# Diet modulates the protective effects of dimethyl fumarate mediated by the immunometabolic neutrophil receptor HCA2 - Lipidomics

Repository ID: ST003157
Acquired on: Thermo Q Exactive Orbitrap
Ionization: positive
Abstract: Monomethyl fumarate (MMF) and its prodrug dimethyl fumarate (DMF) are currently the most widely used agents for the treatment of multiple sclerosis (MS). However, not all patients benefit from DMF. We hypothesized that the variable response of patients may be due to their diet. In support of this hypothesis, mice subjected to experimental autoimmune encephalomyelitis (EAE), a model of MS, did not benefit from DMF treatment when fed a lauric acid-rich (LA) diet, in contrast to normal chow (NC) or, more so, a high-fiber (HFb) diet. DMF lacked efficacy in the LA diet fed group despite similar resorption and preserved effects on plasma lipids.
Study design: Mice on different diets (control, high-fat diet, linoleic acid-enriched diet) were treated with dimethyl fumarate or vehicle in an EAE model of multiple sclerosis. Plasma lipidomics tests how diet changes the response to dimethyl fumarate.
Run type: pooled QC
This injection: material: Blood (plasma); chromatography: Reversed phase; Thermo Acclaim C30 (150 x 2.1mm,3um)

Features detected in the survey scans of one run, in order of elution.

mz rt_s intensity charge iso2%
637.556 735 3.7e6 1 -
800.559 735 3.2e6 1 -
770.570 735 2.8e6 1 17
702.545 735 2.1e6 1 -
822.540 735 1.8e6 1 -
549.488 735 1.1e6 1 -
1451.108 735 6.8e5 1 -
584.526 735 6.1e5 - -
792.553 735 5.7e5 - -
935.563 735 5.2e5 - -
724.527 735 4.3e5 - -
847.639 735 3.1e5 - -
1385.095 735 2.8e5 - -
884.616 735 2.6e5 - -
822.637 737 1.1e7 1 -
660.557 737 4.8e6 1 14
958.690 737 4.0e6 1 23
844.619 737 2.5e6 1 -
643.530 737 2.2e6 1 -
625.520 737 1.4e6 1 -
681.486 737 1.2e6 - -
1411.111 737 6.4e5 1 -
339.289 737 4.4e5 - -
756.555 737 3.5e5 - -
890.586 740 4.8e6 1 19
928.602 740 2.0e6 1 20
1466.125 740 1.6e6 - -
792.589 740 1.3e6 1 -
886.591 740 1.2e6 1 -
589.556 740 9.8e5 1 -
728.560 740 8.9e5 - -
958.573 740 7.3e5 - -
907.573 740 5.4e5 - -
770.606 744 8.2e6 1 -
615.496 744 4.6e6 - -
774.542 744 3.0e6 - -
1552.171 744 1.7e6 1 65
1477.121 744 1.5e6 1 51
838.567 744 1.5e6 - -
1415.105 744 1.0e6 - -
1618.206 744 6.4e5 - -
1453.117 744 6.1e5 1 -
1771.302 744 4.7e5 - -
890.662 744 4.2e5 - -
1656.223 744 3.5e5 - -
1612.229 748 5.3e6 1 49
1650.239 748 4.1e6 1 49
1564.166 748 4.1e6 1 55
984.706 748 3.7e6 1 24
1634.211 748 3.5e6 1 45
611.540 748 2.9e6 1 -
1608.229 748 2.1e6 1 -
850.629 748 1.9e6 1 -
1586.140 748 1.8e6 1 41
605.550 748 1.6e6 1 -
1464.892 748 1.5e6 1 94
1590.181 748 1.5e6 1 55
1427.104 748 1.5e6 1 -
1630.213 748 1.3e6 1 59
1608.129 748 1.2e6 1 61
1797.312 748 9.2e5 - -
774.930 748 9.0e5 2 -
1175.234 748 6.7e5 - -
1660.229 748 6.3e5 - -
888.647 748 4.8e5 1 -
1235.905 748 4.0e5 - -
664.458 748 3.4e5 - -
1624.225 751 9.8e6 1 51
1646.207 751 8.6e6 1 56
850.571 751 3.0e6 1 -
1672.223 751 2.2e6 1 65
1240.904 751 2.2e6 2 -
1576.550 751 1.7e6 - -
1181.236 751 1.3e6 - -
871.667 751 1.0e6 - -
1526.865 751 8.7e5 1 -
1234.407 751 8.0e5 2 -
1197.982 751 7.0e5 - -
1181.734 751 6.9e5 - -
2296.509 751 6.9e5 - -
1621.191 751 6.6e5 - -
1587.541 751 6.4e5 - -
1228.402 751 6.0e5 1 -
1170.745 751 5.8e5 - -
828.598 751 4.2e5 2 -
1616.187 751 3.7e5 - -
902.586 754 1.1e7 1 -
766.611 754 7.7e6 1 13
1187.962 754 3.0e6 1 -
970.574 754 1.5e6 - -
835.097 754 1.3e6 - -
383.315 754 1.3e6 - -
621.449 754 8.3e5 - -
704.559 754 6.4e5 - -
848.651 758 8.1e6 1 15
862.630 761 8.3e6 1 -
852.570 761 3.1e6 - -
870.635 761 1.3e6 - -
1279.822 761 8.9e5 1 -
891.667 761 3.1e5 - -
615.496 764 8.5e6 1 -
781.621 764 6.9e6 - -
1403.104 764 5.9e6 - -
794.603 764 5.5e6 1 -
575.503 764 5.1e6 - -
610.541 764 4.4e6 - -
804.627 764 2.7e6 1 -
821.622 764 2.4e6 - -
1546.177 764 1.5e6 - -
1572.190 768 1.0e7 1 70
1623.206 768 4.4e6 - -
1191.393 768 2.8e6 2 -
1627.240 768 2.5e6 - -
2245.488 768 2.1e6 - -
716.596 768 2.0e6 1 -
1547.253 768 2.0e6 - -
1583.208 768 1.9e6 1 -
1596.183 768 1.9e6 1 -
1218.414 768 1.8e6 - -
960.706 768 1.2e6 - -
810.518 768 1.1e6 - -
1642.200 768 9.2e5 - -
754.574 771 1.4e7 1 12
636.556 771 1.1e7 1 -
601.518 771 9.8e6 1 -
728.559 771 8.8e6 1 -
1429.120 771 5.7e6 1 37
1516.165 771 4.3e6 1 46
1560.229 771 4.3e6 1 -
817.642 771 4.1e6 - -
1217.914 771 2.9e6 1 -
788.477 771 2.2e6 - -
1980.508 771 1.9e6 2 -
641.512 771 1.9e6 - -
1566.177 771 1.3e6 - -
2022.994 771 1.2e6 - -
1748.306 771 1.2e6 - -
1592.189 771 9.1e5 - -
2387.316 775 1.1e7 1 17
2385.815 775 7.8e6 1 -
1542.182 775 7.1e6 1 54
1992.008 775 6.5e6 2 -
850.630 775 6.3e6 1 18
1587.214 775 5.9e6 2 -
1193.411 775 5.2e6 2 -
2398.338 775 3.8e6 1 -
2364.836 775 3.5e6 - -
613.556 775 3.1e6 1 -
2397.840 775 3.0e6 1 -
2421.307 775 2.2e6 - -
1971.534 775 2.0e6 - -
1576.441 775 1.9e6 - -
1986.492 775 1.8e6 - -
2411.852 775 1.7e6 - -
2017.545 775 1.7e6 - -
789.204 775 1.3e6 - -
619.529 775 1.3e6 - -
1989.497 775 1.0e6 - -
1548.182 775 1.0e6 - -
1514.164 775 8.4e5 - -
639.572 775 6.5e5 - -
826.631 778 9.9e6 1 13
799.607 778 4.0e6 2 -
1603.689 778 3.4e6 1 -
770.570 778 2.6e6 - -
990.704 778 2.3e6 1 -
2003.530 778 2.2e6 2 -
2025.998 778 2.1e6 2 -
2421.817 778 1.7e6 - -
2455.803 778 1.3e6 - -
2022.496 778 1.1e6 1 -
1243.375 778 1.1e6 2 -
1991.011 778 1.0e6 - -
1571.198 778 9.4e5 - -
2035.505 778 9.1e5 - -
1629.696 778 8.7e5 - -
1627.683 778 8.3e5 - -
872.568 778 6.9e5 - -
1621.261 781 1.2e7 1 52
1666.194 781 5.8e6 1 64
1215.930 781 4.8e6 2 -
1609.733 781 4.8e6 2 -
826.571 781 4.4e6 1 19
2038.528 781 2.4e6 1 48
1632.204 781 2.4e6 2 -
2038.027 781 2.0e6 1 -
1666.695 781 2.0e6 1 -
1643.728 781 1.5e6 2 -
1228.461 781 1.2e6 - -
1641.202 781 1.2e6 - -
1639.707 781 1.0e6 - -
780.590 781 1.0e6 - -
1744.137 781 9.6e5 - -
1606.220 781 9.0e5 - -
1653.253 781 8.6e5 - -
1680.220 781 7.7e5 - -
1227.455 781 6.5e5 - -
1238.399 784 3.3e6 2 -
811.100 784 3.0e6 - -
1249.926 784 2.1e6 2 -
